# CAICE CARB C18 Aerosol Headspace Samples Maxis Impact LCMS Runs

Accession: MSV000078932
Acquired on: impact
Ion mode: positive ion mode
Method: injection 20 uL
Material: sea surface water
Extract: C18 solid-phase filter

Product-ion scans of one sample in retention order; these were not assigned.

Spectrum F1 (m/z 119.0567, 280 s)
| ProductMz | rel. int. |
| ----- | ----- |
| 49.3175 | 78 |
| 58.8747 | 49 |
| 91.3517 | 87 |
| 92.0464 | 129 |
| 93.6352 | 59 |
| 119.0598 | 1000 |

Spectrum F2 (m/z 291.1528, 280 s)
| ProductMz | rel. int. |
| ----- | ----- |
| 100.0674 | 189 |
| 111.0058 | 232 |
| 129.0161 | 164 |
| 132.0639 | 186 |
| 133.0727 | 200 |
| 145.0738 | 196 |
| 149.0538 | 164 |
| 157.0611 | 196 |
| 184.0896 | 161 |
| 225.7624 | 164 |
| 235.1009 | 332 |
| 244.2136 | 179 |
| 245.0966 | 171 |
| 246.1441 | 207 |
| 247.1001 | 346 |
| 248.1061 | 1000 |
| 273.0757 | 168 |
| 274.1339 | 272 |

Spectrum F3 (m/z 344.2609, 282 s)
| ProductMz | rel. int. |
| ----- | ----- |
| 52.0313 | 79 |
| 79.9913 | 84 |
| 98.9762 | 69 |
| 121.1220 | 71 |
| 132.0606 | 77 |
| 145.0747 | 73 |
| 147.0816 | 96 |
| 197.1063 | 76 |
| 200.7891 | 71 |
| 225.1234 | 91 |
| 246.2064 | 74 |
| 296.0483 | 76 |
| 299.2482 | 191 |
| 310.3619 | 71 |
| 327.0600 | 68 |
| 327.2439 | 1000 |
| 328.2473 | 306 |
| 328.2875 | 76 |

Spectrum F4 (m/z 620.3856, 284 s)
| ProductMz | rel. int. |
| ----- | ----- |
| 258.1009 | 73 |
| 270.9267 | 94 |
| 289.9448 | 105 |
| 290.9363 | 84 |
| 291.9377 | 70 |
| 309.9466 | 74 |
| 331.9511 | 70 |
| 351.9616 | 119 |
| 352.9455 | 107 |
| 393.9717 | 310 |
| 413.9807 | 174 |
| 455.9875 | 151 |
| 475.9909 | 164 |
| 477.9922 | 189 |
| 494.0015 | 106 |
| 540.0051 | 1000 |
| 541.0137 | 152 |
| 558.0144 | 337 |

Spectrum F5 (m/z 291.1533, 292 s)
| ProductMz | rel. int. |
| ----- | ----- |
| 113.9628 | 254 |
| 184.8862 | 244 |
| 194.0612 | 224 |
| 196.0943 | 244 |
| 222.0964 | 254 |
| 235.1064 | 297 |
| 245.0786 | 249 |
| 245.9445 | 215 |
| 246.2346 | 239 |
| 247.0990 | 731 |
| 248.1072 | 1000 |
| 251.0194 | 229 |
| 255.9648 | 259 |
| 258.0881 | 239 |
| 261.0998 | 215 |
| 263.1313 | 224 |
| 263.1700 | 244 |
| 274.1341 | 249 |

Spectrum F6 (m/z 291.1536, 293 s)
| ProductMz | rel. int. |
| ----- | ----- |
| 132.0676 | 143 |
| 139.9002 | 127 |
| 159.1040 | 154 |
| 161.0993 | 113 |
| 169.0188 | 121 |
| 175.0936 | 132 |
| 194.0640 | 137 |
| 221.0842 | 248 |
| 234.0936 | 137 |
| 244.0708 | 140 |
| 245.0858 | 202 |
| 246.1227 | 116 |
| 247.0960 | 240 |
| 248.1063 | 1000 |
| 249.1099 | 391 |
| 274.1399 | 326 |
| 275.1371 | 210 |
| 289.1490 | 337 |

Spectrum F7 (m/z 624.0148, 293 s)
| ProductMz | rel. int. |
| ----- | ----- |
| 248.9775 | 21 |
| 331.9495 | 30 |
| 393.9703 | 23 |
| 455.9904 | 29 |
| 475.9940 | 22 |
| 477.9907 | 51 |
| 478.9733 | 28 |
| 540.0037 | 126 |
| 541.0069 | 33 |
| 558.0172 | 26 |
| 622.0291 | 1000 |
| 624.0224 | 31 |

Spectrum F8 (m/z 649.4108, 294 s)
| ProductMz | rel. int. |
| ----- | ----- |
| 103.0728 | 127 |
| 104.0816 | 135 |
| 104.9965 | 130 |
| 147.0239 | 115 |
| 177.1044 | 120 |
| 235.0957 | 110 |
| 240.9689 | 122 |
| 302.8676 | 152 |
| 380.9548 | 142 |
| 392.4197 | 127 |
| 422.9659 | 117 |
| 455.8660 | 112 |
| 482.9063 | 122 |
| 484.8484 | 127 |
| 499.9436 | 122 |
| 539.9990 | 169 |
| 622.0272 | 1000 |
| 623.0268 | 205 |

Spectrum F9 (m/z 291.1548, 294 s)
| ProductMz | rel. int. |
| ----- | ----- |
| 121.0652 | 221 |
| 131.0594 | 196 |
| 149.0854 | 167 |
| 168.9877 | 170 |
| 191.8514 | 174 |
| 210.0948 | 221 |
| 215.1721 | 196 |
| 222.1202 | 188 |
| 235.0983 | 174 |
| 246.1193 | 170 |
| 247.1017 | 167 |
| 247.9633 | 206 |
| 248.1049 | 1000 |
| 249.1172 | 315 |
| 260.1079 | 188 |
| 274.0653 | 174 |
| 280.8418 | 167 |
| 289.2468 | 167 |

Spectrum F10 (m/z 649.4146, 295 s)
| ProductMz | rel. int. |
| ----- | ----- |
| 103.0737 | 133 |
| 111.0226 | 96 |
| 175.1015 | 104 |
| 184.8947 | 124 |
| 218.9368 | 102 |
| 268.9305 | 111 |
| 329.9689 | 220 |
| 361.6896 | 118 |
| 382.9602 | 113 |
| 417.8082 | 102 |
| 487.8086 | 102 |
| 504.8108 | 140 |
| 513.8176 | 151 |
| 539.4117 | 104 |
| 540.0184 | 140 |
| 622.0319 | 1000 |
| 622.1013 | 180 |
| 623.0392 | 129 |

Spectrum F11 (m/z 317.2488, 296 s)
| ProductMz | rel. int. |
| ----- | ----- |
| 119.0916 | 140 |
| 131.0583 | 242 |
| 132.0681 | 470 |
| 138.9655 | 146 |
| 145.0764 | 374 |
| 146.0777 | 195 |
| 171.1038 | 137 |
| 173.1080 | 168 |
| 215.1613 | 624 |
| 243.1461 | 522 |
| 261.1607 | 289 |
| 272.2308 | 168 |
| 296.8050 | 148 |
| 297.2299 | 198 |
| 299.2057 | 184 |
| 299.2478 | 1000 |
| 300.2579 | 135 |
| 315.2364 | 346 |

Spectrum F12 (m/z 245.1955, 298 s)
| ProductMz | rel. int. |
| ----- | ----- |
| 119.0561 | 403 |
| 131.0644 | 370 |
| 132.0660 | 331 |
| 133.0766 | 506 |
| 139.1111 | 338 |
| 145.0758 | 1000 |
| 146.0850 | 214 |
| 146.1043 | 260 |
| 159.0915 | 312 |
| 167.9141 | 188 |
| 173.0629 | 260 |
| 178.9272 | 260 |
| 184.8866 | 221 |
| 188.1401 | 260 |
| 210.0891 | 273 |
| 229.1907 | 201 |
| 243.1831 | 279 |

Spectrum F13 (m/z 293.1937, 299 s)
| ProductMz | rel. int. |
| ----- | ----- |
| 132.0699 | 134 |
| 132.8962 | 134 |
| 145.0747 | 492 |
| 146.0842 | 608 |
| 147.0866 | 208 |
| 157.8997 | 140 |
| 207.0678 | 134 |
| 209.1016 | 153 |
| 210.1035 | 150 |
| 222.0956 | 153 |
| 234.0967 | 126 |
| 238.1409 | 179 |
| 247.0942 | 195 |
| 248.1046 | 358 |
| 249.1073 | 200 |
| 263.1411 | 140 |
| 273.1159 | 342 |
| 291.1606 | 1000 |

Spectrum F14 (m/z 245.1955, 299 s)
| ProductMz | rel. int. |
| ----- | ----- |
| 70.9428 | 216 |
| 82.9986 | 317 |
| 105.9728 | 367 |
| 118.0666 | 417 |
| 119.0736 | 338 |
| 131.0685 | 309 |
| 132.0681 | 1000 |
| 133.0705 | 209 |
| 144.9503 | 410 |
| 145.0766 | 878 |
| 146.0778 | 273 |
| 159.0463 | 317 |
| 176.1161 | 295 |
| 185.9209 | 187 |
| 198.0037 | 158 |
| 228.0692 | 252 |

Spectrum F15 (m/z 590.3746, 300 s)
| ProductMz | rel. int. |
| ----- | ----- |
| 94.0707 | 189 |
| 158.9610 | 186 |
| 182.1684 | 214 |
| 222.9686 | 243 |
| 247.0979 | 689 |
| 248.1013 | 318 |
| 264.9441 | 193 |
| 290.1537 | 804 |
| 303.1273 | 1000 |
| 306.1431 | 300 |
| 383.1837 | 379 |
| 416.2610 | 189 |
| 424.8861 | 200 |
| 438.9036 | 189 |
| 507.1604 | 200 |
| 550.2196 | 357 |
| 551.2208 | 254 |
| 576.2562 | 300 |

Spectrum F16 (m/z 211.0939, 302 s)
| ProductMz | rel. int. |
| ----- | ----- |
| 74.8907 | 184 |
| 107.0832 | 197 |
| 130.0709 | 188 |
| 134.1024 | 202 |
| 141.0575 | 139 |
| 142.0583 | 152 |
| 143.0508 | 152 |
| 144.0668 | 161 |
| 145.0556 | 238 |
| 157.0811 | 135 |
| 168.0659 | 229 |
| 171.0829 | 184 |
| 182.0663 | 175 |
| 183.0805 | 247 |
| 184.0864 | 1000 |
| 195.0790 | 592 |
| 195.1320 | 161 |
| 203.8212 | 157 |

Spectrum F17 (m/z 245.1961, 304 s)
| ProductMz | rel. int. |
| ----- | ----- |
| 48.0774 | 23 |
| 104.0490 | 26 |
| 119.0609 | 136 |
| 131.0616 | 77 |
| 132.0679 | 1000 |
| 133.0744 | 130 |
| 145.0760 | 490 |
| 146.0808 | 124 |
| 159.0914 | 119 |
| 160.0987 | 34 |
| 161.1174 | 31 |
| 175.1256 | 27 |
| 187.1247 | 43 |
| 201.1404 | 23 |

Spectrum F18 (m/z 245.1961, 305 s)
| ProductMz | rel. int. |
| ----- | ----- |
| 119.0585 | 58 |
| 131.0599 | 68 |
| 132.0685 | 1000 |
| 133.0704 | 184 |
| 145.0760 | 678 |
| 146.0811 | 99 |
| 147.0849 | 27 |
| 159.0927 | 68 |
| 161.1065 | 22 |
| 175.1235 | 20 |
| 243.1861 | 20 |

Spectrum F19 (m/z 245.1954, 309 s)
| ProductMz | rel. int. |
| ----- | ----- |
| 99.0792 | 187 |
| 119.0581 | 410 |
| 120.0629 | 226 |
| 128.1210 | 219 |
| 129.0438 | 523 |
| 130.0461 | 195 |
| 131.0567 | 187 |
| 132.0680 | 1000 |
| 133.0865 | 156 |
| 134.0748 | 195 |
| 145.0751 | 597 |
| 157.0730 | 293 |
| 158.0836 | 504 |
| 159.0925 | 273 |
| 160.9100 | 168 |
| 171.1115 | 191 |
| 172.1093 | 164 |
| 228.1352 | 219 |

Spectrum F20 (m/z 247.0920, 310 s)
| ProductMz | rel. int. |
| ----- | ----- |
| 102.0284 | 145 |
| 106.0465 | 163 |
| 119.0583 | 316 |
| 121.0608 | 136 |
| 129.0451 | 582 |
| 130.0488 | 178 |
| 132.0668 | 500 |
| 145.0775 | 148 |
| 145.1083 | 154 |
| 146.0840 | 295 |
| 147.0545 | 313 |
| 147.0889 | 151 |
| 159.0952 | 145 |
| 167.9268 | 154 |
| 175.1224 | 136 |
| 211.1018 | 157 |
| 213.1001 | 142 |
| 245.2037 | 1000 |

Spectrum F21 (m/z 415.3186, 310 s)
| ProductMz | rel. int. |
| ----- | ----- |
| 104.9944 | 412 |
| 121.0608 | 328 |
| 132.0446 | 367 |
| 171.0932 | 313 |
| 184.8945 | 321 |
| 199.1244 | 298 |
| 208.9548 | 305 |
| 215.1487 | 367 |
| 219.1132 | 328 |
| 219.1515 | 412 |
| 248.9600 | 351 |
| 253.1632 | 412 |
| 288.2075 | 474 |
| 309.1790 | 305 |
| 335.0960 | 1000 |
| 379.1558 | 359 |
| 379.3055 | 466 |
| 397.3084 | 328 |

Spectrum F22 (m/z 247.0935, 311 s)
| ProductMz | rel. int. |
| ----- | ----- |
| 56.9602 | 243 |
| 78.9031 | 257 |
| 99.0673 | 311 |
| 107.0606 | 247 |
| 118.0234 | 209 |
| 119.0619 | 747 |
| 120.0389 | 466 |
| 129.0427 | 704 |
| 130.0365 | 422 |
| 132.0721 | 1000 |
| 133.0704 | 262 |
| 137.0779 | 204 |
| 145.0770 | 209 |
| 146.0897 | 223 |
| 147.0634 | 320 |
| 159.0879 | 252 |
| 176.0737 | 291 |
| 245.2036 | 786 |

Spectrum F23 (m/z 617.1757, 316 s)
| ProductMz | rel. int. |
| ----- | ----- |
| 125.9916 | 176 |
| 133.0865 | 115 |
| 204.9756 | 113 |
| 228.9830 | 115 |
| 289.9794 | 115 |
| 320.0895 | 1000 |
| 321.0951 | 384 |
| 329.9604 | 184 |
| 338.0953 | 115 |
| 413.9705 | 176 |
| 455.9751 | 139 |
| 466.7141 | 117 |
| 475.9787 | 234 |
| 477.9875 | 154 |
| 481.9280 | 117 |
| 540.0120 | 258 |
| 558.0186 | 143 |
| 558.1050 | 124 |

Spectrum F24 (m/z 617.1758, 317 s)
| ProductMz | rel. int. |
| ----- | ----- |
| 223.0548 | 152 |
| 289.9356 | 227 |
| 307.9601 | 150 |
| 316.8665 | 138 |
| 320.0920 | 1000 |
| 321.0940 | 546 |
| 322.1017 | 141 |
| 329.9842 | 141 |
| 331.9558 | 173 |
| 364.8355 | 134 |
| 393.9718 | 218 |
| 411.9891 | 126 |
| 415.9776 | 138 |
| 476.0020 | 220 |
| 477.9851 | 138 |
| 478.0123 | 192 |
| 540.0063 | 358 |
| 558.0051 | 136 |

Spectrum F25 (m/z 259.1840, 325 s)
| ProductMz | rel. int. |
| ----- | ----- |
| 63.0007 | 319 |
| 98.9733 | 404 |
| 107.0976 | 261 |
| 108.0877 | 255 |
| 131.0584 | 356 |
| 132.0692 | 1000 |
| 140.9654 | 250 |
| 145.0763 | 617 |
| 146.0753 | 261 |
| 158.0196 | 261 |
| 173.1255 | 250 |
| 179.0069 | 282 |
| 187.1212 | 250 |
| 207.0335 | 420 |
| 209.0497 | 271 |
| 225.0465 | 324 |
| 237.0970 | 255 |
| 255.8725 | 277 |

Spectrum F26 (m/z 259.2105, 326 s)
| ProductMz | rel. int. |
| ----- | ----- |
| 98.9745 | 146 |
| 99.8924 | 87 |
| 104.0491 | 82 |
| 119.0590 | 78 |
| 119.0930 | 96 |
| 131.0604 | 161 |
| 132.0677 | 1000 |
| 133.0718 | 239 |
| 145.0766 | 837 |
| 146.0875 | 316 |
| 159.0883 | 117 |
| 177.0223 | 79 |
| 187.1239 | 199 |
| 201.1432 | 120 |
| 209.0267 | 78 |
| 225.0394 | 254 |
| 226.0434 | 116 |
| 248.9318 | 76 |

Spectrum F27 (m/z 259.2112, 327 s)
| ProductMz | rel. int. |
| ----- | ----- |
| 81.8700 | 49 |
| 98.9773 | 96 |
| 119.0570 | 74 |
| 131.0576 | 190 |
| 132.0685 | 1000 |
| 132.0932 | 63 |
| 133.0735 | 198 |
| 145.0030 | 50 |
| 145.0754 | 891 |
| 146.0821 | 131 |
| 147.0899 | 85 |
| 159.0932 | 94 |
| 163.1248 | 50 |
| 164.0863 | 53 |
| 202.1451 | 65 |
| 226.7946 | 51 |
| 234.0967 | 55 |
| 243.1428 | 63 |

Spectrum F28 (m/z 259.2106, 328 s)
| ProductMz | rel. int. |
| ----- | ----- |
| 98.9763 | 162 |
| 119.0586 | 215 |
| 121.8564 | 115 |
| 127.8961 | 120 |
| 129.0659 | 118 |
| 131.0612 | 434 |
| 132.0681 | 1000 |
| 133.0748 | 217 |
| 145.0744 | 959 |
| 146.0818 | 199 |
| 159.0909 | 129 |
| 161.1119 | 212 |
| 182.8830 | 106 |
| 209.0297 | 134 |
| 211.0789 | 120 |
| 257.1535 | 106 |
| 257.2072 | 136 |
| 257.2551 | 118 |

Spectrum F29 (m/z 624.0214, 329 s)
| ProductMz | rel. int. |
| ----- | ----- |
| 393.9697 | 23 |
| 455.9872 | 31 |
| 475.9966 | 40 |
| 477.9915 | 37 |
| 540.0071 | 120 |
| 558.0209 | 43 |
| 559.0487 | 24 |
| 622.0292 | 1000 |

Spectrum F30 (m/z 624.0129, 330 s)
| ProductMz | rel. int. |
| ----- | ----- |
| 289.9473 | 24 |
| 354.9376 | 22 |
| 413.9677 | 30 |
| 415.9811 | 44 |
| 475.9932 | 44 |
| 477.9879 | 77 |
| 540.0048 | 154 |
| 558.0124 | 42 |
| 622.0278 | 1000 |
